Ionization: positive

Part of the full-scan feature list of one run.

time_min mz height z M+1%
12.25 154.987 1.7e1 - -
12.25 335.258 1.6e1 - -
12.25 243.886 1.7e1 - -
12.25 100.013 1.1e1 - -
12.26 165.985 1.6e1 - -
12.27 128.953 2.2e1 - -
12.27 125.970 1.2e1 - -
12.29 141.960 4.0e1 - -
12.30 140.993 2.2e1 - -
12.31 130.970 1.4e1 - -
12.32 145.956 1.6e1 - -
12.32 101.509 9.9e0 - -
12.32 139.025 9.6e0 - -
12.34 100.012 1.5e1 - -
12.35 140.997 2.7e1 - -
12.36 154.969 1.2e1 - -
12.37 130.966 1.5e1 - -
12.39 117.962 1.8e1 - -
12.39 100.012 1.2e1 - -
12.40 142.995 1.3e1 - -
12.41 158.964 4.5e1 1 11
12.41 143.962 4.1e1 - -
12.41 141.985 3.6e1 - -
12.43 128.952 2.3e1 - -
12.44 335.253 2.6e1 - -
12.44 415.230 9.1e0 - -
12.46 141.963 4.9e1 - -
12.46 480.311 1.7e1 - -
12.46 158.003 9.5e0 - -
12.46 115.967 3.6e1 - -
12.47 137.970 1.4e1 - -
12.49 113.965 4.1e1 - -
12.49 284.915 1.1e1 - -
12.50 141.959 3.5e1 - -
12.50 241.890 2.1e1 - -
12.50 112.969 1.2e1 - -
12.51 114.013 9.5e0 - -
12.52 158.963 4.1e1 - -
12.54 101.071 1.2e1 - -
12.55 143.961 4.3e1 - -
12.55 165.988 1.8e1 - -
12.57 301.143 3.0e1 - -
12.57 145.959 1.9e1 - -
12.57 156.992 1.3e1 - -
12.57 524.360 1.2e1 - -
12.58 154.970 1.5e1 - -
12.59 184.987 5.1e1 - -
12.59 117.963 1.4e1 - -
12.60 128.954 1.3e1 - -
12.60 110.518 9.1e0 - -
12.61 149.025 4.1e1 - -
12.61 313.906 1.2e1 - -
12.61 101.009 1.0e1 - -
12.61 154.997 9.6e0 - -
12.62 112.517 2.7e1 - -
12.65 366.364 9.1e0 - -
12.68 241.889 2.0e1 1 25
12.68 165.984 1.8e1 - -
12.68 128.950 1.7e1 - -
12.68 111.984 1.4e1 - -
12.68 141.986 2.8e1 - -
12.69 101.071 1.4e1 - -
12.71 186.984 2.3e1 - -
12.73 142.991 1.6e1 - -
12.74 117.959 1.6e1 - -
12.74 149.027 1.4e1 - -
12.74 154.995 1.2e1 - -
12.74 125.967 9.1e0 - -
12.75 145.956 2.0e1 - -
12.76 128.949 1.4e1 - -
12.78 158.965 4.1e1 - -
12.80 182.974 3.1e1 - -
12.80 115.964 2.3e1 - -
12.81 154.966 1.2e1 - -
12.84 143.962 4.5e1 - -
12.84 163.992 1.0e1 - -
12.85 141.960 5.0e1 - -
12.86 128.955 1.5e1 - -
12.86 101.072 1.4e1 - -
12.87 165.990 2.5e1 - -
12.87 338.281 1.8e1 - -
12.87 145.958 1.6e1 - -
12.88 241.890 2.7e1 - -
12.88 100.012 1.6e1 - -
12.88 142.994 1.6e1 - -
12.88 245.885 1.2e1 - -
12.88 130.969 1.1e1 - -
12.89 509.290 2.3e1 - -
12.89 243.887 2.3e1 - -
12.89 473.272 1.4e1 - -
12.90 223.993 2.1e1 - -
12.91 101.069 1.4e1 - -
12.94 491.275 1.1e1 - -
12.95 143.960 4.4e1 - -
12.95 142.989 1.8e1 - -
12.95 335.256 1.1e1 - -
12.96 241.883 2.1e1 - -
12.96 223.986 2.1e1 - -
12.96 565.218 1.0e1 - -
12.97 144.982 1.1e1 - -
12.98 509.286 3.0e1 - -
12.98 366.376 2.1e1 - -
12.98 338.285 2.1e1 - -
13.00 531.269 3.1e1 - -
13.00 565.207 1.3e1 - -
13.01 141.986 3.6e1 - -
13.01 114.017 1.0e1 - -
13.02 158.964 3.2e1 - -
13.02 711.472 1.5e1 - -
13.02 169.979 9.1e0 - -
13.03 873.512 1.0e1 - -
13.06 143.964 4.6e1 - -
13.06 165.988 1.8e1 - -
13.07 128.953 1.5e1 - -
13.08 896.510 1.2e1 - -
13.08 101.010 9.2e0 - -
13.10 158.960 3.0e1 - -
13.10 531.407 1.5e1 - -
13.10 156.995 1.0e1 - -
13.11 284.919 1.4e1 - -
13.11 102.128 1.2e1 - -
13.11 156.989 1.0e1 - -
13.12 241.885 2.7e1 - -
13.12 140.955 1.3e1 - -
13.12 141.960 3.9e1 - -
13.12 245.885 1.4e1 - -
13.13 101.507 1.2e1 - -
13.14 141.983 3.2e1 - -
13.18 153.962 1.2e1 - -
13.18 186.976 3.2e1 - -
13.20 101.067 1.3e1 - -
13.20 111.978 9.1e0 - -
13.21 115.964 2.4e1 - -
13.23 143.964 4.1e1 - -
13.23 142.993 1.6e1 - -
13.23 144.986 1.0e1 - -
13.23 114.014 1.0e1 - -
13.24 141.963 4.8e1 - -
13.24 165.989 2.1e1 - -
13.25 101.010 1.2e1 - -
13.26 223.991 1.7e1 - -
13.26 125.971 1.5e1 - -
13.26 101.508 9.1e0 - -
13.27 141.987 3.6e1 - -
13.27 243.886 3.1e1 - -
13.27 158.967 2.7e1 - -
13.27 145.955 2.1e1 - -
13.27 112.965 1.2e1 - -
13.28 126.966 9.7e0 - -
13.29 245.885 1.5e1 - -
13.29 138.976 1.0e1 - -
13.29 101.505 9.1e0 - -
13.29 366.373 9.1e0 - -
13.30 101.072 1.8e1 - -
13.31 137.965 1.2e1 - -
13.31 130.970 1.2e1 - -
13.32 140.996 3.4e1 - -
13.32 256.919 1.2e1 - -
13.33 110.021 2.2e1 - -
13.34 186.980 3.0e1 - -
13.35 337.275 3.5e1 - -
13.38 115.967 3.9e1 - -
13.40 113.966 3.1e1 - -
13.40 143.963 5.0e1 - -
13.40 241.890 2.4e1 - -
13.40 138.978 1.1e1 - -
13.43 125.967 1.1e1 - -
13.44 101.509 1.0e1 - -
13.45 117.959 1.2e1 - -
13.45 186.980 3.0e1 - -
13.45 141.986 2.9e1 - -
13.46 145.959 2.7e1 - -
13.47 165.987 1.7e1 - -
13.47 338.275 1.2e1 - -
13.49 178.994 1.1e1 - -
13.51 483.266 2.4e1 - -
13.51 245.888 1.5e1 - -
13.51 111.117 1.1e1 - -
13.51 337.277 3.4e1 - -
13.51 141.959 2.9e1 - -
13.51 165.991 2.5e1 - -
13.51 154.976 1.6e1 - -
13.52 243.885 3.0e1 - -
13.52 536.180 1.4e1 - -
13.52 300.978 1.3e1 - -
13.52 531.276 1.0e1 - -
13.53 101.070 1.5e1 - -
13.53 128.952 1.3e1 - -
13.53 965.521 1.2e1 - -
13.53 114.013 1.0e1 - -
13.54 141.987 3.5e1 - -
13.55 541.189 2.7e1 - -
13.55 509.289 1.7e1 - -
13.55 507.269 9.1e0 - -
13.56 473.269 2.3e1 - -
13.56 290.614 2.4e1 - -
13.56 538.183 1.5e1 - -
13.57 304.979 1.6e1 - -
13.58 140.999 3.6e1 - -
13.58 448.258 2.5e1 - -
13.58 579.197 1.0e1 - -
13.58 313.260 9.2e0 - -
13.59 186.980 3.8e1 - -
13.59 483.275 3.3e1 - -
13.59 340.366 1.9e1 - -
13.59 114.018 1.0e1 - -
13.60 537.192 2.9e1 - -
13.60 117.963 1.5e1 - -
13.61 143.961 4.9e1 - -
13.61 141.961 4.1e1 - -
13.61 491.277 4.0e1 - -
13.61 541.198 2.4e1 - -
13.61 100.012 2.1e1 - -
13.61 578.203 1.7e1 - -
13.61 125.973 1.2e1 - -
13.61 243.889 3.1e1 - -
13.63 270.098 3.4e1 - -
13.63 300.982 1.3e1 - -
13.64 128.956 1.1e1 - -
13.65 186.984 3.1e1 - -
13.66 483.270 3.8e1 - -
13.66 417.248 1.5e1 - -
13.66 313.916 1.1e1 - -
13.67 541.190 3.3e1 - -
13.67 271.093 1.6e1 - -
13.67 112.966 1.6e1 - -
13.68 290.610 2.5e1 - -
13.68 138.969 1.2e1 - -
13.71 142.990 1.6e1 - -
13.71 146.981 1.3e1 - -
13.72 140.994 4.1e1 - -
13.72 304.973 2.1e1 - -
13.72 101.072 1.5e1 - -
13.73 245.880 2.5e1 - -
13.76 282.908 1.2e1 - -
13.76 144.983 1.0e1 - -
13.76 491.164 9.1e0 - -
13.78 313.910 1.5e1 - -
13.79 140.998 3.9e1 - -
13.79 312.261 2.5e1 - -
13.79 284.910 1.9e1 - -
13.79 256.917 1.2e1 - -
13.79 101.506 1.1e1 - -
13.80 141.961 3.7e1 - -
13.81 101.069 1.6e1 - -
13.81 291.891 1.0e1 - -
13.82 158.968 2.2e1 - -
13.82 524.381 1.7e1 - -
13.83 167.988 9.1e0 - -
13.83 111.969 1.0e1 - -
13.85 429.326 1.6e1 - -
13.85 101.009 1.1e1 - -
13.85 639.164 1.0e1 - -
13.86 243.887 3.6e1 - -
13.86 138.973 1.3e1 - -
13.87 186.982 4.4e1 - -
13.87 158.964 2.5e1 - -
13.88 243.890 4.1e1 - -
13.88 137.968 1.6e1 - -
13.88 487.366 1.0e1 - -
13.90 141.986 4.7e1 - -
13.91 143.961 5.0e1 - -
13.91 141.958 3.8e1 - -
13.91 110.017 2.3e1 - -
13.91 101.507 1.7e1 - -
13.91 337.280 1.4e1 - -
13.93 113.969 2.8e1 - -
13.93 241.891 2.7e1 - -
13.94 165.988 2.4e1 - -
13.94 145.957 2.6e1 - -
13.94 337.273 1.1e1 - -
13.95 114.016 1.1e1 - -
13.99 141.962 3.3e1 - -
13.99 223.994 2.5e1 - -
13.99 337.278 1.7e1 - -
13.99 117.960 1.4e1 - -
14.00 186.980 3.1e1 - -
14.00 241.887 3.0e1 - -
14.00 138.975 1.3e1 - -
14.01 575.418 1.2e1 - -
14.05 140.996 5.0e1 - -
14.05 165.990 2.4e1 - -
14.05 100.011 2.1e1 - -
14.05 101.071 2.1e1 - -
14.05 241.887 3.0e1 - -
14.05 101.012 1.0e1 - -
14.05 117.966 1.0e1 - -
14.06 186.986 3.5e1 - -
14.06 111.974 1.1e1 - -
14.07 142.990 2.6e1 - -
14.07 485.113 2.3e1 - -
14.07 100.957 1.4e1 - -
14.08 182.972 4.3e1 - -
14.09 243.887 3.8e1 - -
14.10 223.992 2.7e1 - -
14.10 245.881 2.5e1 - -
14.13 115.967 3.0e1 - -
14.14 243.890 4.6e1 1 21
14.14 167.986 1.0e1 - -
14.16 399.307 1.7e1 - -
14.16 114.013 9.1e0 - -
14.17 186.983 3.6e1 - -
14.17 113.965 2.6e1 - -
14.17 352.326 2.1e1 - -
14.17 443.331 1.7e1 - -
14.18 335.154 4.3e1 1 24
14.18 241.893 2.7e1 - -
14.18 100.014 1.7e1 - -
14.19 117.964 1.1e1 - -
14.19 592.577 9.1e0 - -
14.20 566.568 1.2e1 - -
14.20 154.973 1.1e1 - -
14.20 478.442 1.1e1 - -
14.21 580.588 1.1e1 - -
14.21 594.584 1.1e1 - -
14.21 614.520 9.5e0 - -
14.21 526.529 9.4e0 - -
14.21 273.173 9.1e0 - -
14.22 422.388 1.1e1 - -
14.22 141.960 3.6e1 - -
14.23 142.996 2.4e1 - -
14.23 384.199 9.1e0 - -
14.24 245.884 2.1e1 - -
14.24 549.414 1.6e1 - -
14.24 156.999 1.0e1 - -
14.25 182.974 3.9e1 - -
14.25 531.401 3.8e1 - -
14.26 733.460 2.7e1 - -
14.26 156.991 1.3e1 - -
14.26 492.455 9.1e0 - -
14.27 241.888 3.5e1 - -
14.27 115.964 3.2e1 - -
14.27 117.962 1.3e1 - -
14.28 115.969 2.6e1 - -
14.29 468.455 1.0e1 - -
14.32 140.997 4.9e1 - -
14.32 100.012 2.2e1 - -
14.32 633.414 2.1e1 - -
14.32 588.545 1.1e1 - -
14.32 313.903 1.1e1 - -
14.33 182.967 4.4e1 - -
14.33 286.911 1.3e1 - -
14.33 417.238 1.1e1 - -
14.33 145.958 2.7e1 - -
14.33 142.991 2.2e1 - -
14.33 616.406 1.6e1 - -
14.33 478.448 9.9e0 - -
14.34 564.565 1.0e1 - -
14.36 355.282 1.8e1 - -
14.38 117.964 1.9e1 - -
14.38 243.886 4.8e1 - -
14.38 186.982 3.9e1 - -
14.38 487.358 1.7e1 - -
14.39 520.494 9.1e0 - -
14.40 243.890 5.0e1 - -
14.40 115.968 2.9e1 - -
14.40 137.966 9.1e0 - -
14.41 141.986 4.6e1 - -
14.41 165.992 2.3e1 - -
14.41 286.911 1.1e1 - -
14.42 355.275 1.6e1 - -
14.44 182.967 3.7e1 - -
14.44 149.025 1.4e1 - -
14.44 634.638 1.0e1 - -
14.44 564.536 9.1e0 - -
14.45 245.883 2.1e1 - -
14.45 313.908 1.3e1 - -
14.45 422.384 1.1e1 - -
14.45 538.529 1.1e1 - -
14.46 100.012 2.0e1 - -
14.46 114.012 1.0e1 - -
14.48 448.258 5.0e1 - -
14.48 145.960 2.8e1 - -
14.48 158.963 1.6e1 - -
14.49 144.988 1.6e1 - -
14.49 608.612 1.3e1 - -
14.49 165.988 1.8e1 - -
14.49 302.978 1.2e1 - -
14.49 566.568 1.2e1 - -
14.49 524.520 9.1e0 - -
14.50 269.099 1.0e1 - -
14.50 563.532 9.1e0 - -
14.51 154.973 1.2e1 - -
14.52 241.889 3.6e1 - -
14.52 483.272 2.6e1 - -
14.52 383.217 1.1e1 - -
14.52 137.967 9.1e0 - -
14.53 113.966 2.6e1 - -
14.53 537.193 2.6e1 - -
14.53 290.610 1.6e1 - -
14.53 501.340 1.4e1 - -
14.53 606.598 1.1e1 - -
14.53 622.628 1.1e1 - -
14.53 592.591 1.1e1 - -
14.54 367.193 1.6e1 - -
14.55 527.236 1.5e1 - -
14.55 156.995 1.1e1 - -
14.56 140.997 4.8e1 - -
14.56 178.995 1.0e1 - -
14.57 223.988 2.7e1 - -
